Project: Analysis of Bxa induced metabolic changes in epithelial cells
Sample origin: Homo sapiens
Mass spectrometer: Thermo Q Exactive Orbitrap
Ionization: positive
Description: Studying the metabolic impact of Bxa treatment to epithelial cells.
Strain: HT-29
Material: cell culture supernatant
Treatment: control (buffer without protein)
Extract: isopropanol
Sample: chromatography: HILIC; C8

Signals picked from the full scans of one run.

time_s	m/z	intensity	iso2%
114	242.212	1.5e5	-
114	512.416	1.5e5	-
114	424.364	1.3e5	-
114	353.048	1.2e5	-
114	468.390	1.2e5	-
114	98.984	1.1e5	-
114	496.421	9.9e4	-
114	540.448	9.7e4	-
114	200.164	9.4e4	-
114	263.121	9.1e4	-
114	217.107	8.0e4	-
114	181.026	6.7e4	-
114	214.180	6.6e4	-
114	127.015	5.9e4	-
114	444.333	5.4e4	-
114	306.264	5.3e4	-
114	211.169	5.1e4	-
114	212.165	4.9e4	-
114	245.138	4.1e4	-
114	279.093	4.0e4	-
114	343.188	3.7e4	-
114	230.175	3.4e4	-
114	184.170	3.3e4	-
114	309.030	3.2e4	-
114	466.411	3.0e4	-
114	194.081	2.9e4	-
114	254.212	2.9e4	-
114	302.269	2.5e4	-
114	209.117	2.4e4	-
114	128.107	2.3e4	-
114	172.170	2.2e4	-
114	232.170	2.2e4	-
114	201.112	2.0e4	-
114	218.154	2.0e4	-
114	629.503	1.9e4	-
114	243.088	1.9e5	-
114	556.443	1.1e5	-
114	257.136	7.5e4	-
114	584.474	7.3e4	-
114	201.232	5.9e4	-
